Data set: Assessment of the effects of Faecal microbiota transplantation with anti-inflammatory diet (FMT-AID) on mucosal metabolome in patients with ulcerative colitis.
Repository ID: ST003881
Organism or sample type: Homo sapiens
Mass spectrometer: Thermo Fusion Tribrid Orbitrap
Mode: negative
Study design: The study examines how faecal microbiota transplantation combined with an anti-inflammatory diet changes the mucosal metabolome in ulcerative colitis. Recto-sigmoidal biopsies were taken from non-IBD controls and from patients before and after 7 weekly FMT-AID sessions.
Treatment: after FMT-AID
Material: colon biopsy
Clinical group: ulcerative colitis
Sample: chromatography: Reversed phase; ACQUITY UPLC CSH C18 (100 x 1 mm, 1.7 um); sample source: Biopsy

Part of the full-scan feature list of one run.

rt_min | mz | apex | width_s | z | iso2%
6.56 | 148.9496 | 2.4e4 | 179 | - | -
6.56 | 125.8730 | 1.7e4 | 142 | - | -
6.56 | 300.9025 | 1.5e4 | 158 | - | -
6.56 | 207.0146 | 1.4e4 | 140 | - | -
6.56 | 170.9441 | 1.2e4 | 38 | - | -
6.56 | 203.8862 | 1.2e4 | 56 | - | -
6.56 | 601.2963 | 1.1e4 | 7 | - | -
6.59 | 163.8972 | 7.9e4 | 90 | - | -
6.59 | 588.2434 | 5.0e4 | 10 | 1 | -
6.59 | 221.8425 | 3.9e4 | 147 | - | -
6.59 | 378.9189 | 3.2e4 | 217 | - | -
6.59 | 213.9151 | 2.4e4 | 128 | - | -
6.59 | 121.9439 | 2.4e4 | 232 | - | -
6.59 | 197.9631 | 1.7e4 | 222 | - | -
6.59 | 902.4400 | 1.6e4 | 10 | - | -
6.59 | 253.0468 | 1.3e4 | 7 | - | -
6.59 | 271.8351 | 1.2e4 | 16 | - | -
6.59 | 269.8380 | 1.1e4 | 35 | - | -
6.59 | 700.3801 | 1.1e4 | 7 | - | -
6.59 | 126.0018 | 1.1e4 | 14 | - | -
6.61 | 102.9567 | 1.7e5 | 265 | - | -
6.61 | 872.4862 | 1.5e5 | 9 | 1 | 11
6.61 | 229.8743 | 9.0e4 | 163 | - | -
6.61 | 134.8648 | 8.2e4 | 106 | - | -
6.61 | 104.9538 | 5.8e4 | 225 | - | -
6.61 | 177.9569 | 5.7e4 | 194 | - | -
6.61 | 145.9235 | 4.4e4 | 283 | - | -
6.61 | 136.8630 | 3.8e4 | 21 | - | -
6.61 | 231.8713 | 3.1e4 | 163 | - | -
6.61 | 289.8858 | 2.3e4 | 161 | - | -
6.61 | 130.9364 | 2.0e4 | 192 | - | -
6.61 | 161.9135 | 1.6e4 | 222 | - | -
6.64 | 129.9757 | 1.8e5 | 258 | - | -
6.64 | 207.9186 | 1.9e4 | 187 | - | -
6.64 | 114.9898 | 1.7e4 | 111 | - | -
6.64 | 170.8707 | 1.5e4 | 168 | - | -
6.64 | 243.1715 | 1.4e4 | 9 | - | -
6.64 | 145.9416 | 1.2e4 | 205 | - | -
6.64 | 233.8611 | 1.1e4 | 75 | - | -
6.64 | 228.9602 | 1.1e4 | 48 | - | -
6.67 | 263.1040 | 6.3e4 | 21 | 1 | -
6.67 | 211.9180 | 6.2e4 | 182 | - | -
6.67 | 277.8770 | 1.9e4 | 144 | - | -
6.67 | 552.2739 | 1.9e4 | 9 | - | -
6.67 | 324.5295 | 1.9e4 | 139 | - | -
6.67 | 289.9343 | 1.6e4 | 142 | - | -
6.67 | 535.0381 | 1.5e4 | 161 | - | -
6.67 | 169.9916 | 1.5e4 | 19 | - | -
6.67 | 299.9245 | 1.4e4 | 127 | - | -
6.67 | 223.9086 | 1.2e4 | 76 | - | -
6.70 | 769.8611 | 4.4e4 | 12 | 2 | -
6.70 | 428.2520 | 2.6e4 | 7 | - | -
6.70 | 174.9263 | 2.2e4 | 177 | - | -
6.70 | 179.9362 | 2.2e4 | 159 | - | -
6.70 | 431.2339 | 1.6e4 | 12 | - | -
6.70 | 226.9963 | 1.4e4 | 258 | - | -
6.70 | 215.8767 | 1.1e4 | 24 | - | -
6.70 | 185.9111 | 1.1e4 | 52 | - | -
6.70 | 175.0611 | 1.0e4 | 10 | - | -
6.73 | 438.0036 | 5.1e4 | 7 | - | -
6.73 | 421.0135 | 5.0e4 | 7 | - | -
6.73 | 528.2319 | 2.7e4 | 9 | - | -
6.73 | 608.0804 | 1.4e4 | 203 | - | -
6.73 | 677.2481 | 1.4e4 | 7 | - | -
6.73 | 241.1195 | 1.2e4 | 9 | - | -
6.76 | 661.7834 | 8.3e4 | 9 | 2 | -
6.76 | 213.8798 | 2.5e4 | 127 | - | -
6.76 | 189.9315 | 2.3e4 | 272 | - | -
6.76 | 672.7740 | 2.3e4 | 7 | - | -
6.76 | 450.0808 | 2.2e4 | 75 | - | -
6.76 | 668.0963 | 1.4e4 | 116 | - | -
6.76 | 444.2469 | 1.3e4 | 7 | - | -
6.76 | 326.0392 | 1.2e4 | 78 | - | -
6.76 | 171.9316 | 1.0e4 | 19 | - | -
6.79 | 818.8915 | 1.0e5 | 7 | 2 | -
6.79 | 174.0019 | 1.5e4 | 245 | - | -
6.79 | 158.8930 | 1.0e4 | 36 | - | -
6.82 | 131.0712 | 6.5e4 | 9 | - | -
6.82 | 312.1569 | 3.9e4 | 10 | - | -
6.82 | 389.0413 | 3.2e4 | 7 | - | -
6.82 | 664.3800 | 2.5e4 | 10 | - | -
6.82 | 271.9295 | 1.3e4 | 179 | - | -
6.82 | 243.8900 | 1.2e4 | 132 | - | -
6.85 | 683.4472 | 2.7e4 | 9 | - | -
6.85 | 261.1247 | 2.0e4 | 38 | - | -
6.85 | 437.2048 | 1.6e4 | 7 | - | -
6.87 | 158.9784 | 2.2e5 | 265 | - | -
6.87 | 194.0403 | 2.4e4 | 10 | - | -
6.87 | 199.8050 | 1.5e4 | 10 | - | -
6.87 | 222.9473 | 1.3e4 | 144 | - | -
6.87 | 209.9190 | 1.1e4 | 75 | - | -
6.90 | 325.5374 | 4.6e4 | 151 | - | -
6.90 | 531.2792 | 3.7e4 | 10 | - | -
6.90 | 115.9225 | 2.1e4 | 24 | - | -
6.90 | 658.9869 | 1.5e4 | 191 | - | -
6.90 | 201.1131 | 1.4e4 | 22 | - | -
6.93 | 188.0928 | 6.6e4 | 12 | - | -
6.93 | 149.0243 | 6.3e4 | 7 | - | -
6.93 | 743.4073 | 5.0e4 | 9 | - | -
6.93 | 130.9835 | 2.9e4 | 248 | - | -
6.93 | 233.1032 | 2.8e4 | 10 | - | -
6.93 | 402.1345 | 2.6e4 | 14 | - | -
6.93 | 243.1715 | 1.8e4 | 10 | - | -
6.96 | 169.0141 | 4.5e4 | 71 | - | -
6.96 | 193.0380 | 2.9e4 | 14 | - | -
6.96 | 592.2490 | 2.6e4 | 7 | - | -
6.96 | 438.5671 | 2.6e4 | 168 | - | -
6.96 | 175.9686 | 1.3e4 | 175 | - | -
6.99 | 303.0448 | 4.7e4 | 16 | - | -
6.99 | 224.0202 | 2.6e4 | 57 | - | -
6.99 | 208.0251 | 1.9e4 | 55 | - | -
6.99 | 259.0548 | 1.5e4 | 7 | - | -
7.02 | 166.9985 | 7.2e4 | 67 | - | -
7.02 | 242.0671 | 5.4e4 | 35 | - | -
7.02 | 166.0509 | 4.8e4 | 43 | - | -
7.02 | 240.0515 | 4.3e4 | 50 | - | -
7.02 | 333.1131 | 3.4e4 | 7 | - | -
7.02 | 401.2046 | 3.2e4 | 7 | - | -
7.02 | 677.8676 | 3.0e4 | 7 | - | -
7.02 | 259.1301 | 1.8e4 | 10 | - | -
7.02 | 125.0243 | 1.7e4 | 76 | - | -
7.02 | 410.0475 | 1.6e4 | 206 | - | -
7.02 | 344.1832 | 1.6e4 | 9 | - | -
7.02 | 251.9764 | 1.4e4 | 108 | - | -
7.02 | 228.0514 | 1.3e4 | 22 | - | -
7.02 | 151.0036 | 1.2e4 | 16 | - | -
7.02 | 124.0403 | 1.2e4 | 90 | - | -
7.05 | 434.1310 | 1.7e5 | 35 | 1 | -
7.05 | 575.7349 | 3.5e4 | 7 | - | -
7.05 | 684.3405 | 3.4e4 | 9 | - | -
7.05 | 194.0407 | 3.1e4 | 21 | - | -
7.05 | 256.0830 | 1.5e4 | 35 | - | -
7.05 | 273.0341 | 1.4e4 | 26 | - | -
7.05 | 260.0179 | 1.2e4 | 36 | - | -
7.05 | 342.0600 | 1.1e4 | 24 | - | -
7.08 | 148.0403 | 9.5e4 | 47 | - | -
7.08 | 661.8718 | 8.5e4 | 9 | 2 | -
7.08 | 225.0616 | 3.6e4 | 12 | - | -
7.08 | 510.2576 | 2.4e4 | 9 | - | -
7.08 | 203.0925 | 2.3e4 | 7 | - | -
7.08 | 502.1188 | 2.0e4 | 14 | - | -
7.08 | 254.0673 | 1.5e4 | 36 | - | -
7.08 | 316.1881 | 1.5e4 | 9 | - | -
7.08 | 339.9723 | 1.1e4 | 42 | - | -
7.08 | 325.0295 | 1.1e4 | 19 | - | -
7.08 | 353.1457 | 1.0e4 | 16 | - | -
7.10 | 784.4955 | 6.9e4 | 10 | 1 | -
7.10 | 314.0236 | 1.9e4 | 172 | - | -
7.10 | 199.8049 | 1.8e4 | 10 | - | -
7.10 | 126.0195 | 1.1e4 | 21 | - | -
7.13 | 211.0442 | 4.1e4 | 42 | - | -
7.13 | 614.3530 | 1.9e4 | 7 | - | -
7.13 | 136.0403 | 1.7e4 | 76 | - | -
7.13 | 226.0358 | 1.6e4 | 55 | - | -
7.13 | 488.1715 | 1.5e4 | 9 | - | -
7.16 | 615.3481 | 1.7e5 | 7 | 1 | -
7.16 | 154.0145 | 1.2e5 | 10 | - | -
7.16 | 192.0303 | 4.1e4 | 43 | - | -
7.16 | 136.8631 | 2.6e4 | 19 | - | -
7.16 | 912.5544 | 1.8e4 | 9 | - | -
7.16 | 273.0918 | 1.7e4 | 7 | - | -
7.19 | 652.2961 | 9.7e4 | 10 | 1 | -
7.19 | 319.9923 | 1.6e4 | 59 | - | -
7.19 | 313.9956 | 1.5e4 | 59 | - | -
7.19 | 158.9409 | 1.0e4 | 17 | - | -
7.22 | 338.9688 | 9.0e4 | 61 | - | -
7.22 | 164.0352 | 6.5e4 | 52 | - | -
7.22 | 194.0408 | 4.0e4 | 24 | - | -
7.22 | 248.9737 | 3.8e4 | 43 | - | -
7.22 | 363.1204 | 3.0e4 | 7 | - | -
7.22 | 146.0610 | 1.9e4 | 9 | - | -
7.22 | 258.0386 | 1.9e4 | 9 | - | -
7.22 | 602.3170 | 1.5e4 | 7 | - | -
7.22 | 328.9400 | 1.4e4 | 48 | - | -
7.25 | 190.0510 | 1.4e5 | 9 | - | -
7.25 | 394.1626 | 6.6e4 | 12 | 1 | -
7.25 | 357.0896 | 5.1e4 | 101 | - | -
7.25 | 193.0381 | 4.8e4 | 19 | - | -
7.25 | 180.0666 | 4.8e4 | 47 | - | -
7.25 | 662.1586 | 2.9e4 | 118 | - | -
7.25 | 265.1197 | 2.4e4 | 12 | - | -
7.25 | 333.0429 | 1.8e4 | 43 | - | -
7.25 | 406.1360 | 1.5e4 | 111 | - | -
7.25 | 391.9918 | 1.1e4 | 23 | - | -
7.25 | 401.2410 | 1.0e4 | 10 | - | -
7.28 | 586.2526 | 1.4e5 | 7 | - | -
7.28 | 180.0302 | 7.8e4 | 73 | - | -
7.28 | 241.1194 | 6.2e4 | 9 | - | -
7.28 | 373.2099 | 5.0e4 | 10 | - | -
7.28 | 401.2048 | 4.6e4 | 9 | - | -
7.28 | 831.9287 | 3.0e4 | 7 | - | -
7.28 | 679.3198 | 2.8e4 | 7 | - | -
7.28 | 292.0442 | 2.0e4 | 43 | - | -
7.28 | 245.0392 | 1.9e4 | 14 | - | -
7.28 | 406.9563 | 1.8e4 | 62 | - | -
7.28 | 256.0764 | 1.8e4 | 10 | - | -
7.28 | 204.0302 | 1.1e4 | 10 | - | -
7.31 | 731.8337 | 3.5e4 | 36 | 2 | -
7.31 | 145.0504 | 2.5e4 | 40 | - | -
7.31 | 135.0450 | 1.4e4 | 9 | - | -
7.34 | 285.1711 | 1.6e5 | 7 | - | -
7.34 | 194.0412 | 6.4e4 | 26 | - | -
7.34 | 692.8539 | 5.6e4 | 5 | - | -
7.34 | 528.2296 | 5.4e4 | 9 | - | -
7.34 | 523.2377 | 2.1e4 | 7 | - | -
7.34 | 504.2298 | 1.6e4 | 7 | - | -
7.34 | 178.0145 | 1.3e4 | 57 | - | -
7.36 | 200.0353 | 7.3e4 | 10 | - | -
7.36 | 194.0501 | 4.7e4 | 31 | - | -
7.36 | 746.3715 | 3.9e4 | 7 | 2 | -
7.36 | 729.3808 | 3.2e4 | 7 | - | -
7.36 | 257.1034 | 3.0e4 | 9 | - | -
7.36 | 662.3879 | 2.5e4 | 7 | - | -
7.36 | 233.0068 | 2.2e4 | 14 | - | -
7.36 | 536.3212 | 1.7e4 | 9 | - | -
7.36 | 172.0403 | 1.7e4 | 19 | - | -
7.36 | 738.3497 | 1.5e4 | 7 | - | -
7.36 | 113.0607 | 1.2e4 | 94 | - | -
7.36 | 204.0666 | 1.1e4 | 10 | - | -
7.36 | 309.0344 | 1.0e4 | 26 | - | -
7.39 | 786.4022 | 3.6e4 | 7 | - | -
7.39 | 746.3391 | 2.7e4 | 9 | - | -
7.39 | 194.0526 | 1.8e4 | 57 | - | -
7.39 | 216.0489 | 1.5e4 | 7 | - | -
7.39 | 225.0077 | 1.3e4 | 9 | - | -
7.42 | 252.0047 | 7.6e4 | 61 | - | -
7.42 | 199.0587 | 3.1e4 | 12 | - | -
7.42 | 781.8663 | 2.8e4 | 7 | 2 | -
7.42 | 602.2230 | 2.3e4 | 9 | - | -
7.42 | 525.3051 | 2.0e4 | 7 | - | -
7.42 | 213.9939 | 2.0e4 | 14 | - | -
7.42 | 195.0430 | 1.9e4 | 54 | - | -
7.42 | 388.9514 | 1.5e4 | 50 | - | -
7.42 | 262.0211 | 1.5e4 | 43 | - | -
7.42 | 295.9713 | 1.5e4 | 47 | - | -
7.42 | 241.0654 | 1.5e4 | 19 | - | -
7.42 | 347.9799 | 1.2e4 | 38 | - | -
7.42 | 163.0400 | 1.1e4 | 12 | - | -
7.42 | 389.1000 | 1.0e4 | 14 | - | -
7.45 | 495.2105 | 1.3e5 | 10 | 1 | -
7.45 | 330.0212 | 6.6e4 | 59 | - | -
7.45 | 411.0816 | 3.5e4 | 29 | - | -
7.45 | 324.0042 | 3.1e4 | 62 | - | -
7.45 | 528.2686 | 2.9e4 | 7 | - | -
7.45 | 324.9896 | 2.6e4 | 55 | - | -
7.45 | 254.0018 | 2.4e4 | 55 | - | -
7.45 | 277.1561 | 2.4e4 | 10 | - | -
7.45 | 107.0376 | 2.2e4 | 45 | - | -
7.45 | 398.0087 | 1.8e4 | 59 | - | -
7.45 | 215.0925 | 1.4e4 | 101 | - | -
7.45 | 147.0297 | 1.3e4 | 104 | - | -
7.48 | 293.9715 | 1.3e5 | 48 | - | -
7.48 | 276.9687 | 8.7e4 | 42 | - | -
7.48 | 194.0408 | 5.7e4 | 21 | - | -
7.48 | 391.1994 | 4.2e4 | 9 | - | -
7.48 | 865.4442 | 3.0e4 | 9 | - | -
7.48 | 333.9641 | 2.1e4 | 59 | - | -
7.48 | 293.1146 | 1.9e4 | 9 | - | -
7.51 | 856.8787 | 8.6e4 | 5 | 2 | -
7.51 | 236.9297 | 1.7e4 | 40 | - | -
7.51 | 194.0544 | 1.3e4 | 40 | - | -
7.54 | 803.3986 | 1.6e4 | 10 | - | -
7.54 | 448.1469 | 1.1e4 | 26 | - | -
7.57 | 744.3913 | 9.6e4 | 10 | 1 | -
7.57 | 208.0615 | 4.7e4 | 7 | - | -
7.57 | 203.0925 | 4.6e4 | 7 | - | -
7.57 | 127.0763 | 1.2e4 | 10 | - | -
7.60 | 248.1042 | 5.5e4 | 7 | - | -
7.60 | 340.2246 | 2.0e4 | 7 | - | -
7.60 | 243.1353 | 1.1e4 | 10 | - | -
7.63 | 159.0662 | 1.6e5 | 9 | - | -
7.63 | 172.0979 | 2.8e4 | 10 | - | -
7.63 | 321.0951 | 1.4e4 | 7 | - | -
7.63 | 300.1932 | 1.3e4 | 10 | - | -
7.65 | 287.1867 | 9.6e4 | 7 | - | -
7.65 | 825.9507 | 8.1e4 | 7 | 2 | -
7.65 | 514.3001 | 3.5e4 | 9 | - | -
7.65 | 458.1942 | 3.1e4 | 12 | - | -
7.65 | 203.1288 | 3.0e4 | 7 | - | -
7.65 | 436.1733 | 2.6e4 | 12 | - | -
7.65 | 558.2944 | 2.1e4 | 10 | - | -
7.65 | 329.1246 | 2.1e4 | 19 | - | -
7.68 | 241.1083 | 5.6e4 | 7 | - | -
7.68 | 214.0486 | 3.8e4 | 187 | - | -
7.68 | 174.0560 | 2.5e4 | 17 | - | -
7.68 | 253.9189 | 2.3e4 | 193 | - | -
7.71 | 247.1190 | 7.1e4 | 7 | - | -
7.71 | 146.9233 | 4.4e4 | 19 | - | -
7.71 | 217.1082 | 3.7e4 | 9 | - | -
7.71 | 346.0872 | 3.3e4 | 16 | - | -
7.71 | 279.0811 | 1.6e4 | 7 | - | -
7.71 | 192.0668 | 1.2e4 | 14 | - | -
7.74 | 283.1555 | 1.8e5 | 5 | - | -
7.74 | 209.0456 | 1.3e5 | 9 | - | -
7.74 | 674.3745 | 3.3e4 | 7 | - | -
7.74 | 193.0382 | 3.1e4 | 17 | - | -
7.74 | 275.1042 | 2.0e4 | 12 | - | -
7.74 | 357.2149 | 1.3e4 | 17 | - | -
7.77 | 165.0556 | 1.1e5 | 10 | - | -
7.77 | 227.1290 | 1.1e5 | 7 | - | -
7.77 | 359.1255 | 5.1e4 | 5 | - | -
7.77 | 792.3394 | 4.5e4 | 5 | - | -
7.77 | 348.1935 | 1.8e4 | 7 | - | -
7.77 | 94.9250 | 1.3e4 | 22 | - | -
7.77 | 205.1081 | 1.2e4 | 14 | - | -
7.80 | 204.0666 | 9.5e4 | 9 | - | -
7.80 | 671.3333 | 5.6e4 | 5 | - | -
7.80 | 201.1132 | 4.7e4 | 10 | - | -
7.80 | 261.1347 | 4.0e4 | 7 | - | -
7.80 | 194.0411 | 3.9e4 | 21 | - | -
7.80 | 166.0226 | 3.9e4 | 68 | - | -
7.80 | 699.3699 | 3.6e4 | 7 | - | -
7.80 | 544.2789 | 1.8e4 | 10 | - | -
7.80 | 684.3202 | 1.5e4 | 7 | - | -
7.83 | 391.1993 | 2.5e4 | 9 | - | -
7.83 | 276.1278 | 2.2e4 | 11 | - | -
7.83 | 358.1989 | 1.5e4 | 12 | - | -
7.83 | 353.9247 | 1.4e4 | 9 | - | -
7.83 | 360.0666 | 1.3e4 | 9 | - | -
7.86 | 220.0303 | 5.3e4 | 11 | - | -
7.86 | 363.9537 | 2.7e4 | 11 | - | -
7.86 | 413.9362 | 2.2e4 | 11 | - | -
7.86 | 206.0823 | 2.1e4 | 11 | - | -
7.86 | 317.9477 | 2.0e4 | 11 | - | -
7.86 | 91.0048 | 1.8e4 | 42 | - | -
7.86 | 403.9073 | 1.7e4 | 9 | - | -
7.86 | 272.9507 | 1.4e4 | 7 | - | -
7.86 | 199.0070 | 1.4e4 | 97 | - | -
7.86 | 209.0018 | 1.3e4 | 9 | - | -
7.88 | 735.3178 | 8.5e4 | 5 | 2 | -
7.88 | 718.3197 | 7.2e4 | 7 | 2 | -
7.88 | 689.8087 | 4.4e4 | 7 | - | -
7.88 | 139.0763 | 2.9e4 | 7 | - | -
7.88 | 115.9227 | 2.9e4 | 37 | - | -
7.88 | 301.9534 | 2.6e4 | 11 | - | -
7.88 | 774.3076 | 2.4e4 | 7 | - | -
7.88 | 260.0602 | 2.0e4 | 7 | - | -
7.88 | 135.0450 | 1.5e4 | 33 | - | -
7.88 | 126.0195 | 1.1e4 | 69 | - | -
7.91 | 195.0639 | 1.7e5 | 9 | - | -
7.91 | 179.0349 | 1.6e5 | 12 | 1 | -
7.91 | 144.0454 | 1.6e5 | 12 | - | -
7.91 | 157.0505 | 6.1e4 | 18 | - | -
7.91 | 217.1082 | 5.3e4 | 9 | - | -
7.91 | 146.9232 | 4.7e4 | 11 | - | -
7.91 | 622.7539 | 3.6e4 | 7 | - | -
7.91 | 252.0516 | 2.4e4 | 50 | - | -
7.91 | 247.0225 | 2.1e4 | 11 | - | -
7.91 | 397.2463 | 2.1e4 | 17 | - | -
7.91 | 160.0403 | 1.1e4 | 14 | - | -
7.94 | 443.2882 | 1.4e5 | 7 | 1 | -
7.94 | 247.0825 | 1.3e5 | 12 | 1 | -
7.94 | 585.2690 | 4.2e4 | 7 | - | -
7.94 | 488.2523 | 4.0e4 | 9 | - | -
7.94 | 441.2362 | 2.9e4 | 9 | - | -
7.94 | 479.2650 | 2.2e4 | 7 | - | -
7.94 | 347.1351 | 2.0e4 | 7 | - | -
7.94 | 315.0702 | 1.8e4 | 12 | - | -
7.94 | 111.0087 | 1.1e4 | 113 | - | -
7.97 | 243.1239 | 2.2e5 | 7 | - | -
7.97 | 138.0195 | 1.6e5 | 7 | - | -
7.97 | 230.9970 | 1.3e5 | 61 | 1 | -
7.97 | 458.1940 | 5.1e4 | 12 | - | -
7.97 | 270.0961 | 2.4e4 | 9 | - | -
7.97 | 163.0400 | 2.0e4 | 96 | - | -
8.00 | 189.0768 | 6.3e4 | 12 | - | -
8.00 | 229.1446 | 4.3e4 | 11 | - | -
8.00 | 672.3374 | 1.4e4 | 7 | - | -
8.03 | 714.3118 | 1.1e5 | 7 | - | -
8.03 | 194.9058 | 5.4e4 | 253 | - | -
8.03 | 196.0251 | 2.2e4 | 21 | - | -
8.03 | 91.0052 | 1.7e4 | 49 | - | -
8.03 | 207.9676 | 1.5e4 | 170 | - | -
8.03 | 254.0131 | 1.4e4 | 108 | - | -
8.03 | 285.1711 | 1.3e4 | 14 | - | -
8.03 | 153.0920 | 1.3e4 | 12 | - | -
8.03 | 94.9250 | 1.2e4 | 68 | - | -
8.06 | 274.1122 | 5.9e4 | 7 | - | -
8.06 | 741.8599 | 5.8e4 | 7 | - | -
8.06 | 173.4684 | 1.2e4 | 12 | - | -
8.06 | 203.0925 | 1.2e4 | 7 | - | -
8.06 | 137.0355 | 1.1e4 | 95 | - | -
8.09 | 146.9232 | 4.8e4 | 21 | - | -
8.09 | 229.1082 | 2.2e4 | 21 | - | -
8.09 | 502.2529 | 2.1e4 | 7 | - | -
8.09 | 259.1189 | 1.7e4 | 42 | - | -
8.09 | 175.9686 | 1.0e4 | 45 | - | -
8.12 | 315.1241 | 8.5e4 | 7 | - | -
8.12 | 248.0930 | 3.5e4 | 12 | - | -
8.12 | 197.8078 | 2.7e4 | 9 | - | -
8.12 | 514.3254 | 2.3e4 | 12 | - | -
8.12 | 245.1032 | 1.5e4 | 19 | - | -
8.12 | 186.0560 | 1.2e4 | 7 | - | -
8.15 | 168.0301 | 7.7e4 | 14 | - | -
8.15 | 514.2890 | 3.3e4 | 7 | - | -
8.15 | 241.1083 | 3.2e4 | 21 | - | -
8.15 | 462.1922 | 1.7e4 | 9 | - | -
8.15 | 204.0666 | 1.2e4 | 10 | - | -
8.18 | 151.0399 | 1.2e5 | 9 | - | -
8.18 | 236.0929 | 1.1e5 | 12 | 1 | -
